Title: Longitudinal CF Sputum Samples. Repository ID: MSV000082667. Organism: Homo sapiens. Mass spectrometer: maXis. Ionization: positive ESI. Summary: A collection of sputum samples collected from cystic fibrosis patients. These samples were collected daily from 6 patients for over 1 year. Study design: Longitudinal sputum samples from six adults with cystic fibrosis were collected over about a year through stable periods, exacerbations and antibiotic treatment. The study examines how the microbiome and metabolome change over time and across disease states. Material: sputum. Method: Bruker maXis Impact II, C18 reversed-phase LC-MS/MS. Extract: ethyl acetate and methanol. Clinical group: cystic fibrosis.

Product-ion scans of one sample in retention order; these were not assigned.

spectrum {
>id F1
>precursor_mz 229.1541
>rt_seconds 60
Product m/z            relative abundance [%]
---------------------------------------------
116.067                100
86.092                 55
70.060                 12
229.154                6
117.071                4
110.068                4
72.076                 4
84.077                 3
87.095                 3
129.100                3
84.041                 3
183.112                2
130.084                2
175.119                1
}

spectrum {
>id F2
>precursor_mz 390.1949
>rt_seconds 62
Product m/z            relative abundance [%]
---------------------------------------------
110.068                100
84.040                 91
102.051                73
86.092                 65
231.097                62
132.100                58
167.079                57
84.076                 46
213.088                41
197.127                41
243.134                36
195.074                34
129.063                33
129.100                31
}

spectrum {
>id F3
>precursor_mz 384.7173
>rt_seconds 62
Product m/z            relative abundance [%]
---------------------------------------------
244.166                100
183.149                67
129.099                54
110.068                53
155.080                46
173.090                45
70.060                 44
84.077                 44
84.040                 34
325.187                28
358.212                27
102.051                27
86.092                 26
211.145                25
}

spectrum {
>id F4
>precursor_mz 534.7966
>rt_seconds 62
Product m/z            relative abundance [%]
---------------------------------------------
155.080                100
127.084                74
380.231                43
244.128                36
70.060                 35
195.110                30
283.179                27
129.099                24
98.056                 21
252.135                19
526.301                18
126.053                18
477.280                14
110.067                12
}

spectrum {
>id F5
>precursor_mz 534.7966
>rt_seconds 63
Product m/z            relative abundance [%]
---------------------------------------------
155.079                100
127.084                98
380.229                54
244.129                52
126.052                36
283.176                34
70.060                 30
195.112                28
129.099                27
252.134                21
526.298                20
477.283                18
128.086                13
98.057                 13
}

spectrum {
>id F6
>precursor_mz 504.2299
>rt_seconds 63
Product m/z            relative abundance [%]
---------------------------------------------
133.058                100
243.135                70
244.094                66
129.101                41
197.127                37
227.067                35
132.098                33
102.053                33
88.034                 24
216.100                23
70.059                 23
199.069                21
217.080                21
84.076                 20
}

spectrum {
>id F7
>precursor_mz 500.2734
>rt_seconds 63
Product m/z            relative abundance [%]
---------------------------------------------
129.100                100
243.133                40
240.133                33
369.176                31
133.058                18
197.128                17
500.272                16
84.077                 15
244.093                15
351.169                14
84.040                 14
222.124                14
286.140                13
86.093                 12
}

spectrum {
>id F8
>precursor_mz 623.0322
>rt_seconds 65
Product m/z            relative abundance [%]
---------------------------------------------
540.007                100
623.029                97
558.019                39
477.989                38
393.972                18
475.997                18
415.972                17
455.988                15
413.978                15
331.953                14
541.014                11
351.959                7
289.941                6
287.949                5
}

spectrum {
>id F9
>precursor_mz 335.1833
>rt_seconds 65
Product m/z            relative abundance [%]
---------------------------------------------
281.125                100
263.114                37
235.120                28
264.102                28
72.076                 26
124.085                26
129.099                22
102.050                20
120.062                17
320.142                15
237.097                15
209.098                14
282.131                13
84.077                 13
}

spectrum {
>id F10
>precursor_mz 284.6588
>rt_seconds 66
Product m/z            relative abundance [%]
---------------------------------------------
281.122                100
263.113                57
235.119                55
124.085                43
127.083                24
264.102                21
72.076                 19
282.129                19
180.076                17
229.156                16
237.099                11
208.104                10
95.057                 10
190.097                9
}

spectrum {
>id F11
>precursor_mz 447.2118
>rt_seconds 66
Product m/z            relative abundance [%]
---------------------------------------------
217.081                100
245.078                46
132.100                31
181.061                29
199.070                23
203.138                23
102.050                23
86.092                 22
159.088                13
129.101                12
218.082                12
70.061                 11
116.067                11
243.134                11
}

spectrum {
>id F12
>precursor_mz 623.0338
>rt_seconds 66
Product m/z            relative abundance [%]
---------------------------------------------
623.033                100
540.007                86
477.990                41
558.015                35
393.971                26
475.992                17
455.988                15
415.973                13
331.956                12
413.979                11
541.008                9
351.962                9
479.012                6
559.021                6
}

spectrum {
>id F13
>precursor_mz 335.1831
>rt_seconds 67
Product m/z            relative abundance [%]
---------------------------------------------
281.125                100
235.117                27
124.083                24
263.113                24
282.126                19
320.137                19
253.128                18
120.062                15
264.099                15
209.103                13
84.041                 13
102.052                12
72.075                 11
86.092                 10
}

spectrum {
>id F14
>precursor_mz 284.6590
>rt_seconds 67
Product m/z            relative abundance [%]
---------------------------------------------
281.125                100
124.084                54
235.118                53
263.114                34
253.129                27
264.100                21
180.074                18
190.095                17
209.102                14
72.076                 14
282.128                11
237.099                10
208.105                9
127.083                9
}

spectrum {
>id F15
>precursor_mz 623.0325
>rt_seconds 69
Product m/z            relative abundance [%]
---------------------------------------------
540.007                100
623.032                98
477.989                40
393.972                28
475.994                27
558.013                24
413.979                24
455.988                16
541.011                14
331.955                14
351.960                12
289.943                10
415.974                9
457.986                9
}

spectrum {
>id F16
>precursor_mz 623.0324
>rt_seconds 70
Product m/z            relative abundance [%]
---------------------------------------------
540.007                100
623.033                100
558.017                38
477.988                36
393.972                28
475.996                27
455.989                22
413.979                21
415.975                15
331.954                14
351.961                9
541.008                8
289.945                6
287.949                6
}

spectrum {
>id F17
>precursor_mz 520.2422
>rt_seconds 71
Product m/z            relative abundance [%]
---------------------------------------------
120.078                100
129.100                56
520.243                54
147.111                53
130.083                51
294.181                35
84.075                 19
84.040                 15
242.153                14
295.184                12
243.136                10
177.031                10
101.067                9
121.081                9
}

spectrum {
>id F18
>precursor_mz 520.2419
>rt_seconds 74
Product m/z            relative abundance [%]
---------------------------------------------
120.077                100
147.110                45
129.100                39
130.084                33
294.183                32
84.075                 25
520.241                23
121.081                10
181.059                10
295.188                7
84.040                 7
227.065                6
148.112                6
235.107                6
}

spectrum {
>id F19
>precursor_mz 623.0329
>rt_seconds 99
Product m/z            relative abundance [%]
---------------------------------------------
540.007                100
623.033                80
477.991                44
558.017                42
455.989                36
475.995                33
393.971                31
413.978                24
331.955                20
415.971                16
351.961                15
353.956                10
457.985                10
289.942                9
}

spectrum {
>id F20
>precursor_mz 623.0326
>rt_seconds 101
Product m/z            relative abundance [%]
---------------------------------------------
540.006                100
623.033                98
477.992                55
558.017                46
393.969                32
475.994                30
413.980                25
415.972                21
455.985                20
331.951                15
541.013                14
478.987                11
351.964                10
457.984                10
}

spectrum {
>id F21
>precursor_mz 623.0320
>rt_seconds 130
Product m/z            relative abundance [%]
---------------------------------------------
540.006                100
623.033                96
477.989                44
558.019                38
393.971                31
475.993                29
455.989                22
413.978                21
415.972                14
331.958                12
541.009                11
351.961                10
289.942                10
411.985                7
}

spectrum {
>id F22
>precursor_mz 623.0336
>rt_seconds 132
Product m/z            relative abundance [%]
---------------------------------------------
540.006                100
623.032                97
558.021                37
475.995                31
477.992                25
393.975                25
455.989                19
541.005                18
415.972                15
413.975                15
289.943                13
457.983                9
353.955                8
290.930                8
}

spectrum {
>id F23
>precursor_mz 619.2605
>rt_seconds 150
Product m/z            relative abundance [%]
---------------------------------------------
540.008                100
477.989                50
558.015                35
393.973                26
475.996                25
413.980                14
230.075                12
415.971                12
455.993                11
331.954                10
291.940                9
213.049                7
289.942                7
478.991                7
}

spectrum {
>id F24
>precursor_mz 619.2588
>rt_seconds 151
Product m/z            relative abundance [%]
---------------------------------------------
540.009                100
477.991                46
558.018                42
475.997                34
393.972                23
455.991                23
413.977                19
415.973                12
230.077                11
331.956                11
351.964                10
457.983                10
373.962                9
541.011                9
}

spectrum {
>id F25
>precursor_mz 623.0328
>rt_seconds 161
Product m/z            relative abundance [%]
---------------------------------------------
623.032                100
540.006                94
558.018                46
477.990                35
475.994                22
393.974                22
455.989                19
413.977                15
415.969                13
353.957                10
478.986                8
331.953                8
269.935                8
373.970                8
}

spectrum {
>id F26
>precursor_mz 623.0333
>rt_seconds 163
Product m/z            relative abundance [%]
---------------------------------------------
623.033                100
540.007                66
477.990                36
393.973                21
558.016                20
455.988                19
475.991                15
413.973                14
415.973                12
541.009                12
351.961                8
331.952                7
329.959                5
478.975                5
}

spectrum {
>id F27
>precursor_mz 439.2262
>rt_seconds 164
Product m/z            relative abundance [%]
---------------------------------------------
110.068                100
215.139                32
143.115                28
72.077                 24
227.101                22
70.061                 18
396.152                17
356.148                14
199.107                14
378.146                11
203.107                10
267.110                9
126.052                7
136.061                7
}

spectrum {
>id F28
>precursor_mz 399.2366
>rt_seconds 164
Product m/z            relative abundance [%]
---------------------------------------------
286.152                100
399.237                87
251.113                20
209.090                14
268.140                13
287.152                11
70.060                 10
112.084                10
129.098                9
110.066                8
86.093                 8
271.178                8
226.119                6
240.146                6
}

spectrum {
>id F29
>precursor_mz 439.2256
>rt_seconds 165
Product m/z            relative abundance [%]
---------------------------------------------
110.068                100
215.139                53
143.117                38
70.060                 36
227.101                35
72.076                 34
356.147                28
267.111                25
354.176                24
199.107                20
221.102                18
424.147                17
239.115                16
396.152                16
}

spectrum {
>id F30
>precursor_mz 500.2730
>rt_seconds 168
Product m/z            relative abundance [%]
---------------------------------------------
129.099                100
84.074                 20
260.195                17
240.137                16
152.055                14
500.274                14
84.040                 12
70.062                 11
130.049                11
110.066                10
86.091                 10
147.111                9
102.052                8
213.086                8
}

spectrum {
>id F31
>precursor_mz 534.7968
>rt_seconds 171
Product m/z            relative abundance [%]
---------------------------------------------
127.083                100
155.079                71
70.060                 58
244.127                46
126.053                33
110.068                28
283.176                27
195.112                26
129.100                26
380.229                26
252.133                23
98.056                 20
136.073                20
226.118                19
}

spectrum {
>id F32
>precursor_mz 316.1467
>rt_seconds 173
Product m/z            relative abundance [%]
---------------------------------------------
86.092                 100
110.067                64
253.165                36
70.061                 35
120.076                33
308.099                33
129.100                31
84.039                 22
84.076                 20
197.125                20
112.083                19
313.243                18
87.094                 15
225.100                14
}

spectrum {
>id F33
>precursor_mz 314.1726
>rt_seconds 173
Product m/z            relative abundance [%]
---------------------------------------------
86.092                 100
197.128                47
110.068                40
253.165                39
129.100                24
84.040                 20
308.100                19
112.084                19
84.076                 14
183.121                11
120.079                11
270.189                11
70.058                 11
298.153                10
}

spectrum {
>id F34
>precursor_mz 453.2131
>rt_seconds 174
Product m/z            relative abundance [%]
---------------------------------------------
120.077                100
177.101                54
110.068                37
70.061                 35
129.098                26
343.211                24
84.076                 20
175.116                18
255.147                16
167.093                14
130.083                12
195.085                11
86.092                 11
272.169                10
}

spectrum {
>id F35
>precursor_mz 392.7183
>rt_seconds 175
Product m/z            relative abundance [%]
---------------------------------------------
86.092                 100
371.204                74
110.068                72
129.099                65
70.060                 59
84.040                 52
120.076                50
84.076                 43
239.148                40
299.220                31
132.099                29
147.111                29
136.074                27
197.128                26
}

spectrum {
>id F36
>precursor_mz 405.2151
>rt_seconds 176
Product m/z            relative abundance [%]
---------------------------------------------
129.100                100
84.076                 27
240.134                22
120.078                16
110.067                9
86.092                 9
405.216                8
258.142                8
222.125                6
70.061                 5
213.089                5
223.107                5
102.050                5
147.111                5
}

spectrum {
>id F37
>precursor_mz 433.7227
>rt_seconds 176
Product m/z            relative abundance [%]
---------------------------------------------
203.101                100
110.067                74
244.166                71
136.072                54
129.099                53
84.040                 43
70.061                 40
231.099                40
84.076                 36
86.093                 32
102.052                31
183.148                31
185.091                29
140.070                29
}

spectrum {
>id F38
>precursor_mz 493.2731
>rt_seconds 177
Product m/z            relative abundance [%]
---------------------------------------------
127.084                100
70.060                 96
155.079                53
110.068                38
129.098                32
98.057                 29
195.113                24
84.040                 22
187.106                19
126.052                18
212.138                16
102.051                14
226.114                14
86.092                 13
}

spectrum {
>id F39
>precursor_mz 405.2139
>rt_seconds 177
Product m/z            relative abundance [%]
---------------------------------------------
129.099                100
84.076                 27
86.093                 18
240.133                14
110.068                13
120.078                11
136.073                10
84.040                 10
405.215                7
147.111                7
258.146                6
222.124                6
130.103                6
195.110                5
}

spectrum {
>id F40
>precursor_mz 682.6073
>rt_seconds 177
Product m/z            relative abundance [%]
---------------------------------------------
244.129                100
157.094                89
380.230                75
70.060                 69
155.080                59
129.100                55
127.083                51
226.119                44
185.091                40
283.178                39
283.141                36
477.283                35
147.073                25
623.355                24
}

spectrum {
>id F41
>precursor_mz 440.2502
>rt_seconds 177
Product m/z            relative abundance [%]
---------------------------------------------
110.068                100
215.139                80
70.061                 77
129.100                63
84.076                 41
141.100                36
240.135                27
169.094                27
298.141                23
86.092                 21
227.105                20
199.106                19
72.076                 16
136.072                16
}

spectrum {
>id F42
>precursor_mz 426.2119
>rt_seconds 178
Product m/z            relative abundance [%]
---------------------------------------------
244.165                100
237.124                53
217.081                51
136.073                45
102.051                35
147.111                34
70.060                 28
129.100                27
84.040                 24
181.059                23
84.076                 21
120.078                18
265.117                16
245.077                16
}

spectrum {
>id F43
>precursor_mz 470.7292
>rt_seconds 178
Product m/z            relative abundance [%]
---------------------------------------------
70.060                 100
272.171                100
212.102                90
255.147                87
127.084                85
129.099                81
155.079                68
185.054                64
203.066                59
110.068                56
215.140                51
126.052                45
86.091                 43
175.118                42
}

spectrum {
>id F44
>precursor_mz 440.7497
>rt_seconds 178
Product m/z            relative abundance [%]
---------------------------------------------
110.068                100
84.076                 51
215.138                33
129.099                33
70.060                 27
213.086                22
86.091                 22
195.086                22
167.090                20
308.174                17
141.099                16
120.078                13
235.112                12
136.073                11
}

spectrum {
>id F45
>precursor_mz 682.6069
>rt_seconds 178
Product m/z            relative abundance [%]
---------------------------------------------
244.129                100
155.079                67
157.095                65
70.060                 63
127.083                60
110.068                52
348.166                51
129.099                51
283.177                45
380.230                39
126.052                37
226.119                30
252.134                29
185.093                29
}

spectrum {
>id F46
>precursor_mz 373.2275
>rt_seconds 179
Product m/z            relative abundance [%]
---------------------------------------------
129.100                100
201.123                63
84.076                 49
86.092                 41
240.134                27
156.101                16
260.196                14
141.100                9
88.035                 9
258.147                7
130.103                7
202.126                6
110.067                6
70.061                 6
}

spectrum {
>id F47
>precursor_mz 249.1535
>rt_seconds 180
Product m/z            relative abundance [%]
---------------------------------------------
84.076                 100
129.100                89
86.092                 32
240.135                21
110.021                13
141.100                13
113.105                9
88.034                 9
85.035                 8
201.119                7
195.112                6
85.080                 6
147.109                6
69.066                 6
}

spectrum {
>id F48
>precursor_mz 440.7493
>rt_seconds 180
Product m/z            relative abundance [%]
---------------------------------------------
110.067                100
84.076                 56
129.100                38
215.138                35
70.060                 32
120.078                30
308.173                23
72.075                 22
86.093                 21
213.088                18
235.109                17
84.040                 17
102.051                15
195.084                14
}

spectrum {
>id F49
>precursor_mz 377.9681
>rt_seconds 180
Product m/z            relative abundance [%]
---------------------------------------------
129.100                100
110.068                81
86.092                 78
84.076                 65
70.060                 46
130.084                39
147.110                32
241.130                30
258.155                30
272.172                29
234.144                26
175.117                25
255.146                21
215.139                20
}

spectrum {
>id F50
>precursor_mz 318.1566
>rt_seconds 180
Product m/z            relative abundance [%]
---------------------------------------------
129.099                100
120.078                43
84.077                 38
173.127                23
86.092                 21
116.066                19
110.068                15
88.035                 15
84.039                 14
188.070                14
102.051                12
244.164                12
70.060                 12
201.116                10
}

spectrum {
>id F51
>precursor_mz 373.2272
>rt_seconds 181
Product m/z            relative abundance [%]
---------------------------------------------
129.099                100
201.122                50
84.076                 50
86.092                 41
240.134                32
156.100                18
260.196                17
141.101                9
88.035                 9
258.146                7
130.102                7
243.170                6
110.067                6
70.060                 6
}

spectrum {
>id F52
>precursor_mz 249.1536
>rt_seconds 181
Product m/z            relative abundance [%]
---------------------------------------------
129.100                100
84.076                 85
86.092                 41
240.134                26
141.100                13
110.020                10
113.105                9
88.035                 9
84.042                 8
241.122                8
243.169                8
222.124                7
139.084                7
85.035                 7
}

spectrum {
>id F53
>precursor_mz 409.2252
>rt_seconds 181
Product m/z            relative abundance [%]
---------------------------------------------
110.068                100
145.095                86
269.125                70
102.051                65
86.092                 61
74.056                 58
136.074                51
129.100                49
84.039                 47
84.076                 45
173.089                38
112.083                36
120.076                35
70.060                 35
}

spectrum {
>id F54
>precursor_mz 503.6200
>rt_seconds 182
Product m/z            relative abundance [%]
---------------------------------------------
86.092                 100
129.099                72
84.040                 67
133.058                64
254.161                54
110.067                48
70.059                 45
84.075                 44
101.067                40
157.133                35
187.070                33
173.056                33
195.110                33
136.073                32
}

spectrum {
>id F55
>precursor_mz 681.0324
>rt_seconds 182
Product m/z            relative abundance [%]
---------------------------------------------
155.080                100
127.082                56
110.068                44
70.061                 41
129.099                30
283.176                26
195.110                26
244.130                26
252.135                25
226.117                21
98.055                 21
116.067                14
380.229                14
186.120                13
}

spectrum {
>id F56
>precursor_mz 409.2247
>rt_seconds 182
Product m/z            relative abundance [%]
---------------------------------------------
110.067                100
129.100                47
86.092                 46
201.122                44
145.095                40
120.078                36
102.052                34
136.072                34
116.067                29
70.060                 28
84.076                 27
112.085                25
118.083                25
84.039                 25
}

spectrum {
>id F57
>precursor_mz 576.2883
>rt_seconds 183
Product m/z            relative abundance [%]
---------------------------------------------
110.068                100
348.167                67
321.177                33
320.171                27
576.288                27
234.145                26
371.158                23
129.099                23
86.092                 19
130.083                19
84.077                 17
147.111                16
456.246                14
349.171                12
}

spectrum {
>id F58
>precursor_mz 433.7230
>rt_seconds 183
Product m/z            relative abundance [%]
---------------------------------------------
203.102                100
110.068                89
244.165                78
86.092                 45
140.067                44
183.147                38
70.060                 37
325.190                37
231.098                31
129.100                30
102.051                29
136.073                27
169.095                26
358.209                26
}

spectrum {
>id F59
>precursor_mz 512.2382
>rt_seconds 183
Product m/z            relative abundance [%]
---------------------------------------------
110.068                100
116.068                48
70.059                 24
136.073                22
129.100                19
239.113                14
229.157                13
267.109                12
84.077                 12
155.079                12
84.040                 10
102.050                9
86.093                 9
127.083                8
}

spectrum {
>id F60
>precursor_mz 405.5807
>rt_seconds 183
Product m/z            relative abundance [%]
---------------------------------------------
129.100                100
84.077                 84
70.060                 51
86.092                 46
110.068                46
120.078                25
84.039                 20
136.073                19
112.083                17
102.049                16
197.164                15
118.083                15
72.074                 13
155.083                12
}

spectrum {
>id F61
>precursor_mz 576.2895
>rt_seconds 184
Product m/z            relative abundance [%]
---------------------------------------------
110.068                100
348.167                49
234.143                23
321.178                21
129.100                20
86.091                 19
147.111                18
84.076                 18
320.174                17
213.087                17
130.083                15
576.290                15
291.144                14
371.156                14
}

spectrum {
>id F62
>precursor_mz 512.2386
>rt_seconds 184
Product m/z            relative abundance [%]
---------------------------------------------
110.068                100
116.067                44
136.072                22
70.060                 20
155.079                18
267.110                18
129.099                16
215.138                15
239.113                14
84.040                 14
229.153                12
102.051                10
275.126                9
84.076                 8
}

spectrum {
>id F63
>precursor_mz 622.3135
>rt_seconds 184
Product m/z            relative abundance [%]
---------------------------------------------
203.102                100
540.009                82
129.100                33
477.991                31
558.017                31
231.099                25
70.060                 21
393.970                17
475.991                17
455.989                16
413.978                14
415.971                14
331.955                13
84.076                 13
}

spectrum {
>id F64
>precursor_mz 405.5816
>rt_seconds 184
Product m/z            relative abundance [%]
---------------------------------------------
129.099                100
86.092                 73
110.069                68
84.077                 48
120.079                33
84.039                 28
70.060                 28
136.072                25
102.051                21
201.124                13
366.179                13
132.099                12
215.135                12
187.107                11
}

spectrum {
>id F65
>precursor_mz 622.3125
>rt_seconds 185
Product m/z            relative abundance [%]
---------------------------------------------
203.103                100
540.007                42
129.101                42
231.098                31
70.060                 27
558.017                22
477.991                20
475.997                16
110.068                16
393.971                15
204.104                12
413.979                11
84.077                 10
455.989                10
}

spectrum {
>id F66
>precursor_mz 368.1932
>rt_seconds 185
Product m/z            relative abundance [%]
---------------------------------------------
86.092                 100
129.102                47
84.041                 43
110.066                40
120.078                35
70.060                 34
84.075                 27
172.070                19
102.050                18
112.084                17
115.083                15
175.115                15
136.073                13
251.111                13
}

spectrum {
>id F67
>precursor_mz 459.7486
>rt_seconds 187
Product m/z            relative abundance [%]
---------------------------------------------
215.139                100
130.083                40
86.092                 34
70.060                 29
129.099                24
175.107                18
110.067                15
84.039                 14
72.076                 13
269.124                13
201.123                13
102.051                12
200.138                11
251.108                11
}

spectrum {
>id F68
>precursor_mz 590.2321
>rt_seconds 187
Product m/z            relative abundance [%]
---------------------------------------------
273.073                100
158.043                78
86.092                 52
231.062                51
88.035                 37
130.047                34
388.099                30
203.065                30
129.099                25
201.123                24
110.067                18
70.060                 17
120.078                14
274.075                14
}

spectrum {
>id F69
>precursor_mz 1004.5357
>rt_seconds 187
Product m/z            relative abundance [%]
---------------------------------------------
1004.537               100
204.087                8
905.469                6
366.139                4
138.051                4
274.089                4
987.527                4
266.157                3
81.029                 3
126.052                3
487.268                3
110.069                3
745.446                3
273.067                3
}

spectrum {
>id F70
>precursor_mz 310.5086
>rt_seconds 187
Product m/z            relative abundance [%]
---------------------------------------------
120.077                100
110.068                64
129.100                54
86.092                 49
84.076                 38
70.060                 26
130.084                25
147.110                18
226.157                14
84.040                 13
126.052                12
260.198                12
136.073                10
119.046                9
}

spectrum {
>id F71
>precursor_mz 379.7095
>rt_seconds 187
Product m/z            relative abundance [%]
---------------------------------------------
136.073                100
159.111                53
147.110                31
235.144                29
130.084                27
84.076                 25
129.099                20
86.094                 17
72.076                 16
310.179                16
120.077                11
110.067                11
263.138                9
114.088                8
}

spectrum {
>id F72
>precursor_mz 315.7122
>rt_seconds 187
Product m/z            relative abundance [%]
---------------------------------------------
129.100                100
86.092                 70
110.068                66
84.076                 47
120.078                41
308.099                30
186.123                30
84.040                 26
175.117                18
102.050                16
274.191                15
116.067                14
197.128                14
130.084                13
}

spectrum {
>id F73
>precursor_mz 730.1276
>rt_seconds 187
Product m/z            relative abundance [%]
---------------------------------------------
244.129                100
155.078                71
127.084                62
252.134                36
70.060                 33
129.100                32
147.073                27
226.118                25
126.051                23
98.056                 20
380.231                18
195.111                17
283.176                16
215.139                15
}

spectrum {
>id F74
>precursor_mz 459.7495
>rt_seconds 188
Product m/z            relative abundance [%]
---------------------------------------------
215.138                100
130.083                25
70.060                 21
86.092                 20
216.141                16
175.107                12
230.077                10
129.100                10
145.095                8
72.076                 8
84.038                 8
269.124                8
185.090                8
202.083                7
}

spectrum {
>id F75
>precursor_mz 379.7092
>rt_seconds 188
Product m/z            relative abundance [%]
---------------------------------------------
136.073                100
159.111                50
235.144                28
129.100                27
147.112                23
86.092                 20
310.178                19
72.076                 18
84.075                 14
130.084                11
110.066                11
160.114                10
137.079                9
263.138                9
}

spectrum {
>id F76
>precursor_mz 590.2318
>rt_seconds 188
Product m/z            relative abundance [%]
---------------------------------------------
158.042                100
273.072                89
231.062                69
86.092                 57
88.034                 54
130.046                47
203.065                43
201.124                39
129.101                39
388.102                37
215.140                27
110.067                23
136.075                19
229.154                18
}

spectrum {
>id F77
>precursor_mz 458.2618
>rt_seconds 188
Product m/z            relative abundance [%]
---------------------------------------------
215.138                100
86.092                 20
130.084                18
70.061                 15
216.142                12
129.099                12
72.076                 10
175.107                9
202.082                9
229.154                8
269.124                7
110.067                7
185.054                7
173.091                7
}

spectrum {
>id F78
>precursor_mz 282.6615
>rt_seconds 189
Product m/z            relative abundance [%]
---------------------------------------------
120.077                100
175.118                14
103.050                13
269.125                13
86.093                 12
121.081                11
110.066                11
70.060                 10
271.178                9
112.083                8
84.041                 7
84.077                 7
129.099                7
158.088                6
}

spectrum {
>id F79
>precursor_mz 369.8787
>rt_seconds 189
Product m/z            relative abundance [%]
---------------------------------------------
129.098                100
84.076                 90
86.092                 81
110.069                52
70.059                 26
201.122                24
215.139                24
84.038                 16
136.073                16
240.137                14
243.136                13
173.124                11
170.057                11
159.089                11
}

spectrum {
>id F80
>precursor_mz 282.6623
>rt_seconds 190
Product m/z            relative abundance [%]
---------------------------------------------
120.077                100
110.069                26
70.060                 22
103.051                18
211.154                15
86.092                 14
244.165                14
147.111                13
197.102                11
84.074                 10
157.108                10
130.084                9
121.082                9
83.057                 9
}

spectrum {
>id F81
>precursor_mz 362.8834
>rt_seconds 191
Product m/z            relative abundance [%]
---------------------------------------------
86.092                 100
70.060                 70
129.100                42
136.072                19
141.099                18
199.106                17
263.140                15
120.078                14
84.077                 12
268.175                11
157.105                11
110.069                10
346.688                9
310.177                9
}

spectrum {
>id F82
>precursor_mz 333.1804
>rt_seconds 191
Product m/z            relative abundance [%]
---------------------------------------------
129.100                100
86.092                 41
84.077                 30
120.077                28
197.128                25
84.041                 22
240.134                22
173.128                19
110.067                18
102.051                18
215.138                8
129.062                8
147.111                8
294.180                7
}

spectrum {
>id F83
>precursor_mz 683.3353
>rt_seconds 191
Product m/z            relative abundance [%]
---------------------------------------------
187.144                100
215.138                28
110.067                24
188.144                14
129.101                13
230.116                13
226.119                13
70.059                 11
239.114                10
342.182                10
86.092                 9
102.050                9
155.084                9
266.122                9
}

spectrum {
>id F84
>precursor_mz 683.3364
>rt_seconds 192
Product m/z            relative abundance [%]
---------------------------------------------
187.143                100
215.139                36
230.114                34
342.180                26
110.068                26
243.110                25
129.100                23
86.092                 22
70.061                 19
226.120                12
314.185                12
84.039                 12
115.082                11
592.292                11
}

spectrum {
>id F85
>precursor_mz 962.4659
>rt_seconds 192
Product m/z            relative abundance [%]
---------------------------------------------
203.103                100
216.094                18
70.060                 17
204.096                14
201.121                14
828.368                12
226.120                11
314.143                10
326.149                10
643.315                10
358.164                10
313.148                10
829.392                10
344.159                10
}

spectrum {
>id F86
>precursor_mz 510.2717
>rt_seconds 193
Product m/z            relative abundance [%]
---------------------------------------------
110.068                100
70.060                 59
116.068                51
129.100                36
130.083                36
120.078                33
86.092                 33
215.139                33
136.075                31
84.041                 25
175.104                24
155.077                21
239.114                20
157.095                19
}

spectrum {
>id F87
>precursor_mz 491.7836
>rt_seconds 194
Product m/z            relative abundance [%]
---------------------------------------------
86.092                 100
244.165                69
325.187                39
211.143                37
203.102                34
70.060                 33
183.149                32
197.128                26
129.100                25
231.097                24
187.142                23
102.051                22
142.120                20
110.068                18
}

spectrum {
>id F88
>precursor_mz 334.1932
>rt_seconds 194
Product m/z            relative abundance [%]
---------------------------------------------
239.115                100
322.152                51
110.068                28
70.060                 25
129.100                25
86.093                 23
195.087                21
296.137                19
221.104                18
229.153                16
120.077                15
84.039                 14
240.117                13
84.076                 13
}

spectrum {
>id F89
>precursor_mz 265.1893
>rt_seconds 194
Product m/z            relative abundance [%]
---------------------------------------------
129.099                100
86.092                 41
120.078                40
84.077                 35
186.124                27
110.067                21
121.081                21
116.067                20
156.075                20
130.104                15
204.132                12
147.110                10
141.100                9
169.097                6
}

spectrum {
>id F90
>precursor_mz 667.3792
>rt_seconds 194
Product m/z            relative abundance [%]
---------------------------------------------
239.113                100
340.162                65
322.152                59
421.218                50
229.155                39
439.233                36
129.101                23
70.060                 21
86.092                 18
110.070                17
395.206                17
296.134                16
215.139                16
348.167                15
}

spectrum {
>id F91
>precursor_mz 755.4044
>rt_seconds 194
Product m/z            relative abundance [%]
---------------------------------------------
230.114                100
343.200                60
526.301                42
413.217                39
230.077                35
385.222                34
314.144                33
200.102                30
325.154                30
498.305                23
359.126                22
70.060                 19
129.100                19
755.409                18
}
